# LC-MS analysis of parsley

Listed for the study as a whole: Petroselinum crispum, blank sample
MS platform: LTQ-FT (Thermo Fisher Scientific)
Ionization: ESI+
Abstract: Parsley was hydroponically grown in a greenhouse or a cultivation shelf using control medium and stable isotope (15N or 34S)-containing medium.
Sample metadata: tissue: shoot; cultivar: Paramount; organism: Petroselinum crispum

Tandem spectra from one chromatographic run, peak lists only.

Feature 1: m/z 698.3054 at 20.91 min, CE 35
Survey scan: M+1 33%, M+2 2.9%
50-100%:
654.3350, 650.2454, 489.7509, 463.1381, 369.4486
15-50%:
679.8338, 644.3494, 591.7956, 443.1376, 388.2349, 291.2961

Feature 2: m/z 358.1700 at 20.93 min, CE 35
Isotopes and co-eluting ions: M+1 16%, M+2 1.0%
50-100%:
340.7431, 294.8140
15-50%:
258.8320
4-15%:
339.8530, 208.9791, 114.9636
0-4%:
257.8055, 241.0061

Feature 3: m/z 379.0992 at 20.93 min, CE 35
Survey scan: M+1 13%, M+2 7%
50-100%:
360.9795
15-50%:
333.0531, 246.8874
4-15%:
370.0811, 348.8485, 333.9430, 313.1989, 302.2196, 301.1339, 281.1094, 277.1763, 276.1264, 263.2735, 242.9321

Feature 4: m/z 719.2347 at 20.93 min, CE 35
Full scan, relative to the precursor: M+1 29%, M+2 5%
50-100%:
695.7597
15-50%:
701.5144, 675.6794, 640.4423, 534.5862, 511.2381, 318.9893
4-15%:
700.8592

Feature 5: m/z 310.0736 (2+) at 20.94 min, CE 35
50-100%:
489.1835, 359.1308, 301.0064, 277.9379, 130.9422
15-50%:
543.2430, 488.1996, 358.2031, 272.0000, 244.9825
4-15%:
413.2324, 360.1312, 301.7126, 130.0990

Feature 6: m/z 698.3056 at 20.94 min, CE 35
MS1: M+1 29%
50-100%:
607.9868, 599.8998
15-50%:
680.1491, 679.1765, 665.5610, 361.8851, 352.0418
4-15%:
663.9444

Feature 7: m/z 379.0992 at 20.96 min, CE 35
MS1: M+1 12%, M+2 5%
50-100%:
360.9952
15-50%:
349.0473, 333.0682, 332.3706, 313.3006, 247.1186, 217.0569
4-15%:
369.2008, 351.0987, 343.0951, 323.1911, 277.1789, 276.1945, 248.7410

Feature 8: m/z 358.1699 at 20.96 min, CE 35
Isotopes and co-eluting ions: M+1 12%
50-100%:
340.7028, 294.9120
15-50%:
258.8283
4-15%:
339.7575, 294.1334, 208.9414, 114.9881
0-4%:
150.0161

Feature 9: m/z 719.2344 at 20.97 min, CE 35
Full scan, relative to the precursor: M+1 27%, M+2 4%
50-100%:
601.6870
15-50%:
709.2692, 683.3033, 643.2526, 587.2832, 513.0549, 493.2788, 471.3128, 379.2704, 286.1779
4-15%:
395.2557

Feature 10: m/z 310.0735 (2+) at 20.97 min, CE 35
50-100%:
359.1338, 301.0215, 278.0000, 131.0406
15-50%:
489.1961, 488.2082, 358.1515, 272.0156, 244.9619
4-15%:
543.2133, 413.2356, 360.2646, 301.6911, 262.9818

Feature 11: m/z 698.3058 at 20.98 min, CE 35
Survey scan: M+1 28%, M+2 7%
50-100%:
600.5099, 505.5561, 400.0199
15-50%:
654.7400, 620.2009, 494.2532, 459.3338, 423.1509, 231.0095
4-15%:
680.0428

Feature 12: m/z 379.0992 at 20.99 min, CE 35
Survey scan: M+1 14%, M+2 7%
50-100%:
247.0418
15-50%:
361.1365, 335.0379, 334.0063, 319.0549, 313.2211, 301.1458, 281.2422, 276.2425
4-15%:
323.0949, 284.9831, 249.0020, 243.1482, 230.1323
